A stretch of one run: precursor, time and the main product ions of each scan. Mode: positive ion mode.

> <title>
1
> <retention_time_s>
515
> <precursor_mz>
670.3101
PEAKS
329.0976:110
385.1584:118
407.1427:56
409.0692:57
541.1565:187
597.2191:852
598.2244:172
599.2152:60
600.2142:55
653.2847:999
653.3702:72
654.2845:354
655.2820:135
656.2820:108
//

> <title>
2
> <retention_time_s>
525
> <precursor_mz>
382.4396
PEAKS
107.0851:132
113.0586:108
127.0751:104
132.0138:102
158.1993:112
159.1157:101
160.1227:106
177.0827:160
184.0736:121
220.0816:119
271.1660:114
317.3224:153
351.7038:110
382.4396:999
//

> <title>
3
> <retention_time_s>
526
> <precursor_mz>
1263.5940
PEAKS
387.2430:71
567.0725:70
621.3160:285
622.3082:179
638.3555:82
641.3754:71
643.2907:999
644.2946:399
644.5104:80
651.5441:85
758.4393:101
781.5834:81
783.5797:95
785.5786:84
//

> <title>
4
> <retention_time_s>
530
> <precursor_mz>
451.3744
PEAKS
101.0583:686
123.1179:596
137.0908:636
165.1162:525
181.0700:535
187.0350:575
189.1641:616
198.2235:646
226.2453:484
247.1374:585
258.2850:696
308.3431:535
403.9019:575
436.4822:999
//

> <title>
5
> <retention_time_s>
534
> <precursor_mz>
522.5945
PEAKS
133.0666:88
151.1518:74
153.1575:72
203.1405:73
245.1979:80
285.2866:83
320.3397:87
341.3143:78
409.1568:72
480.5240:109
498.1721:74
507.0223:74
520.5873:102
522.5958:999
//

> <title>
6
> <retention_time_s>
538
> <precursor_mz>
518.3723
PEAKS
166.0799:98
237.2195:92
240.2663:92
305.1267:292
361.1904:999
362.1924:439
375.2117:111
417.2524:716
417.3192:119
418.2521:260
419.2531:124
473.2468:138
473.3068:179
493.4643:119
//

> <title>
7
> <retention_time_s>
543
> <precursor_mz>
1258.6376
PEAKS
132.1080:129
335.1772:123
430.2386:119
487.9380:140
556.5772:132
620.7205:119
621.3119:999
622.3108:469
622.4138:119
626.2199:117
638.3389:150
760.5848:136
828.5518:115
1026.2596:112
//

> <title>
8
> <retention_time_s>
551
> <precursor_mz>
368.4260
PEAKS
110.1128:151
124.9999:113
156.9817:158
178.1691:169
184.0705:116
185.0776:191
206.1575:111
265.2610:134
280.2987:120
298.3076:116
305.1441:129
324.1756:118
324.3295:129
368.4232:999
//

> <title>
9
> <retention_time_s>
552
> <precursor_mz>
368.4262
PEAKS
91.0656:83
113.0969:101
135.1223:98
151.1446:90
158.1496:123
161.0955:93
182.0641:104
184.0759:94
196.0751:88
297.0664:122
322.3442:99
324.3274:86
327.2217:93
368.4264:999
//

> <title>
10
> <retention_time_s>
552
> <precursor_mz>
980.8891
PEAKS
174.1447:116
175.1363:89
264.2683:92
341.2669:95
447.2875:82
461.3665:84
494.5658:999
495.5716:431
495.6558:121
502.4978:135
502.5746:116
523.3961:99
533.3844:90
539.5854:82
//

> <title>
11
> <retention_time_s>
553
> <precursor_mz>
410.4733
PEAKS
184.0747:245
184.0977:106
185.0818:140
186.2205:106
221.0980:123
241.8916:116
259.7608:110
264.2693:129
264.3203:121
295.2879:119
309.2804:123
379.4061:135
408.3548:127
410.4730:999
//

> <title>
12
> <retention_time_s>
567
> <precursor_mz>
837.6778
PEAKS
124.9977:46
184.0732:999
185.0774:91
354.3795:96
361.3044:73
482.5282:55
634.5346:50
779.6055:59
780.5439:52
781.6141:49
782.5762:57
834.5997:49
835.6689:73
837.6858:104
//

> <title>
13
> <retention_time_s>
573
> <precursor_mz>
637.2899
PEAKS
147.0841:120
191.1880:169
197.0006:194
223.0799:124
272.2025:120
312.3435:122
313.1133:112
369.1745:169
449.1336:459
511.5603:179
525.1630:129
634.6496:137
634.7297:120
637.2924:999
//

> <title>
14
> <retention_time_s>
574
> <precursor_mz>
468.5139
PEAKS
95.0887:128
125.0955:126
133.1010:130
184.0744:126
219.9817:130
240.2651:221
253.8704:130
254.2858:217
258.2769:170
282.3230:126
322.3470:194
448.4608:172
466.5384:174
468.5131:999
//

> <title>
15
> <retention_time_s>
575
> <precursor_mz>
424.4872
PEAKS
91.0562:98
112.1140:83
119.0868:96
198.2248:181
202.2153:194
214.2558:85
226.2599:122
228.2333:85
231.0860:83
254.2862:160
258.2825:106
270.3097:105
422.4313:82
424.4881:999
//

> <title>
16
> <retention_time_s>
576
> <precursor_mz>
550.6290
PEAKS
149.0309:184
226.2543:200
254.2775:166
256.2643:241
268.2949:207
282.3133:205
407.8795:166
472.1240:175
492.5576:264
497.2769:296
510.5588:175
511.5581:212
546.5113:168
550.6327:999
//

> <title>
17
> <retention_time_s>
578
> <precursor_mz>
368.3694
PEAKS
101.0651:458
133.1071:349
144.1452:942
144.1710:375
172.1761:515
200.2049:338
242.2918:354
256.2724:458
264.2783:567
282.3254:999
283.3307:567
324.3380:416
366.3414:354
366.4004:468
//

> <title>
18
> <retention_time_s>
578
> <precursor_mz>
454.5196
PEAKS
121.1050:48
198.2319:67
202.2237:73
226.2622:204
230.2599:192
254.2951:110
258.2914:136
282.3278:98
283.3232:49
286.3219:65
357.3496:51
436.5091:212
437.5099:89
454.5190:999
//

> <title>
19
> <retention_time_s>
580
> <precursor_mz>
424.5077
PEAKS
151.1197:91
184.1409:95
186.2292:87
198.2304:104
202.2230:87
226.2594:88
249.2097:98
254.2965:93
256.3149:93
258.2955:101
300.3368:103
337.2292:94
374.4250:106
424.5071:999
//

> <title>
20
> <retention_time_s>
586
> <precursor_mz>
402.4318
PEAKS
105.0909:56
119.1051:43
132.0699:41
132.1002:119
133.1037:113
146.1136:53
150.1138:999
150.8736:36
151.1151:101
184.1010:66
357.3483:36
374.4360:35
400.3820:48
402.4321:408
//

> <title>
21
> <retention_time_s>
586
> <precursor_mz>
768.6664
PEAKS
164.0314:549
175.1751:137
184.0993:546
201.1552:95
203.2094:118
269.2661:132
341.3509:250
342.3668:104
625.6073:170
627.6277:999
628.6290:292
629.6370:215
725.6324:119
765.6343:95
//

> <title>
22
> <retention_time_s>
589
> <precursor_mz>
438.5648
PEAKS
96.0975:649
114.0134:628
142.1768:587
155.0552:587
215.2071:731
222.2571:741
235.0616:577
268.3322:711
269.3394:587
305.2438:639
321.3260:598
382.4282:999
424.1320:628
436.4533:556
//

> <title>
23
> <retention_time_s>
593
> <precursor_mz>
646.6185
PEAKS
110.0714:99
112.9766:92
124.0896:92
131.0681:89
262.2527:130
264.2688:999
265.2713:289
266.1754:93
282.2783:245
282.3403:94
284.2909:137
329.1668:92
337.2364:93
643.7254:117
//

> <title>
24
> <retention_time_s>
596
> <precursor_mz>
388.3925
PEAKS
108.0637:78
135.1117:72
139.0811:97
149.0242:121
151.1200:75
151.1469:122
213.1223:88
258.2758:96
259.1039:78
261.2746:110
284.2065:86
325.3435:70
370.2002:84
388.3913:999
//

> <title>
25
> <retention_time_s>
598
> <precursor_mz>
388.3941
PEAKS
95.0852:92
118.0872:88
125.0827:72
135.1204:76
149.0338:72
174.1046:89
192.1735:86
232.1062:107
247.2232:73
270.2485:83
304.1429:76
348.3216:80
351.1953:73
388.3964:999
//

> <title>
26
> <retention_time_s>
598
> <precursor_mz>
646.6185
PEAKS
179.1876:78
252.1230:87
252.2700:278
262.2523:152
264.2695:999
265.2719:283
277.2239:79
280.2648:129
282.2770:162
282.3109:86
283.1799:81
468.0528:84
632.6349:123
643.4684:104
//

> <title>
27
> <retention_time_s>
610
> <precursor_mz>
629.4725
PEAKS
97.0678:68
139.1087:66
193.1598:68
310.2758:68
319.1194:82
335.2624:76
339.2853:69
347.1549:67
373.2360:119
392.3822:76
510.5609:68
627.3704:68
627.5410:90
629.4714:999
//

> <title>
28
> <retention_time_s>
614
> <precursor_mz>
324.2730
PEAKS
99.0212:56
116.0357:57
121.1002:51
126.0385:44
131.0914:54
139.9765:42
145.0833:71
280.2144:46
282.1577:59
286.3065:49
291.2179:45
292.8416:43
322.3265:67
324.2736:999
//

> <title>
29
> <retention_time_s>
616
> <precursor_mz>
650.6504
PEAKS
163.1214:43
175.1561:46
252.2700:152
264.2706:999
265.2767:193
277.2175:43
282.2816:310
282.3260:59
339.3093:48
551.3364:79
552.3445:48
614.6312:50
615.5043:51
632.6390:67
//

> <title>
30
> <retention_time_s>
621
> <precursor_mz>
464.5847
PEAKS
112.1318:670
125.1122:776
137.1546:729
153.1102:752
167.9103:670
191.1320:893
228.2623:658
254.3214:999
259.1693:694
294.1789:776
363.2326:811
401.2910:705
401.4782:658
422.4008:776
//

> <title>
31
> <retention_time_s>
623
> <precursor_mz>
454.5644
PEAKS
97.1175:284
132.1222:276
150.0856:260
198.2541:300
204.7798:260
212.2648:460
213.0372:288
226.2861:919
230.2820:551
254.3209:999
256.2980:316
258.3144:619
367.0021:268
396.4647:256
//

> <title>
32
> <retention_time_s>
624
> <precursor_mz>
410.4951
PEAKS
122.1167:110
123.1293:97
133.1226:108
136.1442:148
138.1323:95
151.1664:110
158.1799:103
238.2883:117
256.3008:104
259.2407:112
281.2526:97
362.4009:103
391.3986:97
410.4939:999
//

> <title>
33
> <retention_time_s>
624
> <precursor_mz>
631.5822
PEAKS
124.1013:205
195.1267:133
264.2084:145
264.3096:534
282.3156:172
313.3148:164
319.2795:164
465.4068:172
530.4482:176
576.5852:135
586.5262:154
627.3965:149
629.5635:229
631.5776:999
//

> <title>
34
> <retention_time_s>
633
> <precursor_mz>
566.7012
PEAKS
107.9843:444
123.1079:407
173.1361:469
264.3060:999
284.3342:481
301.1902:524
510.6739:413
520.6501:481
521.6669:530
522.6406:419
541.4612:450
564.5939:611
564.6929:487
566.7073:826
//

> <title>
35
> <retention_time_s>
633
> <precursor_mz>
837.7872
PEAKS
167.1542:116
184.0984:999
193.0335:112
211.1291:116
216.9545:114
223.1470:129
297.2665:114
524.5449:127
553.5971:127
660.7247:177
766.6970:120
780.6721:125
834.2460:114
837.7823:241
//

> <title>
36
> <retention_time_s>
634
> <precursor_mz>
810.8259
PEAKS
184.1261:999
184.1513:183
208.0620:88
209.0640:78
291.3094:99
355.4347:85
482.6611:108
538.7471:79
572.9357:90
604.7678:103
634.8021:97
749.7206:89
808.8099:155
809.0876:85
//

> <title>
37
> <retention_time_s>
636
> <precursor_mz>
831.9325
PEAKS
109.1304:99
111.0390:88
133.1320:133
170.1754:96
177.2127:93
181.1780:90
184.0175:91
184.1244:999
185.1301:179
186.1453:90
271.2762:93
510.6991:243
687.8290:112
689.8270:125
//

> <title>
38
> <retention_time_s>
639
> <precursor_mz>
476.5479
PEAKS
112.1299:119
124.1038:114
125.1512:107
137.1199:139
221.1173:109
242.1607:88
256.3007:90
325.3363:116
345.4005:95
363.2446:100
388.3753:93
393.3864:95
474.5048:88
476.5513:999
//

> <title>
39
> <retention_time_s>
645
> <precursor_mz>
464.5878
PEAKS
45.9566:716
109.1197:648
123.1341:999
124.1072:837
226.2800:864
241.3058:648
254.3177:742
277.1777:756
307.3429:648
313.2152:783
410.2838:985
432.7830:837
449.5214:918
462.5026:904
//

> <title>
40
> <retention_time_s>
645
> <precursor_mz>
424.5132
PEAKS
171.1079:46
200.2317:90
217.1722:40
228.2604:136
242.2902:38
257.3079:64
270.3136:47
284.3363:40
294.2151:46
310.0919:45
361.4113:39
398.9915:42
422.4892:76
424.5140:999
//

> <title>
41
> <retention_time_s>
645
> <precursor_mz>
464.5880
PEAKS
97.0924:480
97.1159:604
121.1173:519
123.1011:534
124.1044:635
166.1209:674
167.1011:496
193.2196:457
254.3177:999
268.3361:503
282.3549:705
291.2390:527
406.4235:457
424.5172:480
//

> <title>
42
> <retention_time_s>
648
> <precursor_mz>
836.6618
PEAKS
146.9804:130
184.0740:108
216.1457:104
242.2813:106
343.2200:111
386.0091:106
438.5078:140
459.2859:114
482.5234:147
484.5319:160
510.5636:114
511.5651:142
538.5978:127
836.6611:999
//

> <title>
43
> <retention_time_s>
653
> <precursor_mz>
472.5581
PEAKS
118.1068:71
123.1369:79
192.2103:75
193.1513:59
204.1475:85
244.1501:63
269.3384:64
269.9978:60
279.2281:59
310.3558:61
425.5148:75
466.1158:62
470.4501:671
472.5607:999
//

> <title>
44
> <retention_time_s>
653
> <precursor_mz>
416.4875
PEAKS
135.1358:85
191.1947:89
231.1846:95
233.9707:74
312.7735:82
328.9206:76
331.2031:80
343.3748:83
344.0050:77
371.2876:77
373.3785:89
414.2777:74
414.4338:113
416.4882:999
//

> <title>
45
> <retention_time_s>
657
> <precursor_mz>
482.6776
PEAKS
125.1337:24
163.8842:25
254.1411:30
292.2117:22
385.8448:26
442.3874:25
463.7262:29
464.6596:189
465.6669:43
474.7769:28
480.3675:23
480.6577:79
480.7060:32
482.6777:999
//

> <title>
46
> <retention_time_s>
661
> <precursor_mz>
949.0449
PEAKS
285.2278:82
287.2398:87
287.2885:84
289.2184:127
289.2628:65
290.2428:87
551.4809:142
607.5767:369
608.5783:131
663.6576:999
663.7510:80
664.6620:809
665.6690:123
879.9821:82
//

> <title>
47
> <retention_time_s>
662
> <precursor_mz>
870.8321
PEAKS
124.1236:83
150.1114:186
165.1617:258
166.1496:82
204.1788:72
205.1699:84
206.1909:106
207.1460:128
207.1862:999
208.1721:772
209.1688:593
210.1888:101
575.6702:92
685.6526:70
//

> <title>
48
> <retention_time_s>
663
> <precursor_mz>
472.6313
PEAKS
97.0956:986
116.1022:636
163.1592:661
163.2049:765
174.1854:791
175.1234:623
193.1498:597
263.2760:804
340.2724:675
345.3448:999
414.4082:714
427.4196:597
469.6956:791
470.6638:791
//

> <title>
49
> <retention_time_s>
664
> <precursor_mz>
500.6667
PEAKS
109.1361:188
118.1219:121
121.1400:105
124.1230:110
146.0733:98
147.1590:110
151.1603:112
437.7800:107
480.6921:103
497.6954:999
498.6512:112
498.6988:329
498.7604:135
500.6696:887
//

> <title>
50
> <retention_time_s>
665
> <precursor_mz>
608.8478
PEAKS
101.0961:500
239.2207:603
268.3365:590
356.1689:610
484.6775:629
494.6822:739
520.7361:661
521.7402:739
538.7443:539
606.7249:707
606.7599:765
606.8270:999
606.8704:675
608.8433:506
//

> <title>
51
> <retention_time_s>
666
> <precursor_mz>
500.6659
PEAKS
101.0941:92
140.0897:160
179.1622:114
190.1975:128
375.3954:96
439.4225:98
442.8800:99
480.6673:153
482.6575:91
497.5640:91
497.6957:565
497.7660:96
498.6990:320
500.6629:999
//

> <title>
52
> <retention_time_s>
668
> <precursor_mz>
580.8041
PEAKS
132.1386:285
214.1890:309
265.2691:300
310.3203:300
450.6507:319
492.6927:871
493.6964:880
511.7208:414
519.7098:281
520.7327:999
521.7334:661
523.7503:461
578.7383:480
578.8331:395
//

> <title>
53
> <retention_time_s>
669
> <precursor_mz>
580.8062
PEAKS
135.1563:279
301.2195:275
301.2644:301
464.6608:362
492.6921:999
493.7010:349
510.7090:458
518.7094:349
520.7318:545
538.7441:288
578.7024:345
578.7468:506
578.8223:345
580.8066:454
//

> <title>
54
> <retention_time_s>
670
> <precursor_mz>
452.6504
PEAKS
158.2026:9
170.2020:8
289.7177:7
291.0016:8
314.9292:10
318.8457:7
367.1805:9
383.8766:7
410.8611:9
415.9340:8
423.6652:8
447.3194:8
450.3562:7
452.6503:999
//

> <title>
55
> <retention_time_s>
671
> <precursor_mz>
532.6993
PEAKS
111.0771:80
124.1240:89
133.1257:90
163.1696:82
175.1946:113
251.2169:82
487.5050:90
493.5722:98
494.6813:80
505.7280:101
518.6725:83
529.5593:80
530.6913:83
532.7028:999
//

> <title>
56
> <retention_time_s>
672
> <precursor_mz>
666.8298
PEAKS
133.1221:573
135.1538:441
166.1495:244
177.1625:301
247.3095:282
283.2579:247
492.7008:291
510.7118:999
511.2564:244
512.7219:269
532.7307:250
630.8138:376
664.8001:247
664.9464:407
//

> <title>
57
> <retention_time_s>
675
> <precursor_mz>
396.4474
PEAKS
96.0937:121
130.1296:119
142.1669:138
149.1418:119
203.2283:261
210.2391:119
241.2991:133
251.2248:126
284.3192:152
298.3304:131
308.3614:245
326.3600:140
394.3705:254
396.4460:999
//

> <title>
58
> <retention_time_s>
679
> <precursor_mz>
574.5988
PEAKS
109.1232:78
124.1068:95
126.0980:95
256.2018:78
256.3022:91
284.3306:142
291.2812:89
347.3647:98
477.4667:79
558.9410:104
559.6603:112
561.6703:82
572.6533:196
574.6005:999
//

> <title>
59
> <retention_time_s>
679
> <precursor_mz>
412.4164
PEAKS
119.1014:77
125.0866:61
125.1133:58
147.1070:80
157.1560:63
158.1728:124
165.0837:78
214.8597:58
253.2226:63
307.3131:72
371.2097:60
389.2059:92
405.1353:91
412.4148:999
//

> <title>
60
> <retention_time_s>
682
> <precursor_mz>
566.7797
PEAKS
165.2104:311
235.0862:294
300.3700:355
475.9067:307
506.6934:403
510.7039:661
511.7073:346
520.7184:999
546.7347:285
563.6777:486
564.6205:421
564.7511:386
564.7867:364
566.7796:442
//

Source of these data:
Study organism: Pseudomonas aeruginosa group
Instrument: maXis
Study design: Sputum samples from people with cystic fibrosis, healthy controls and a control group were grown in artificial media mimicking the CF lung at different pH values. The design tests how medium pH affects the metabolome of the resulting cultures. Raw sputum samples are also included.
Setting: pH 6.5
Material: sputum culture in artificial CF medium
Dataset: WinCF pH Experiments
Accession: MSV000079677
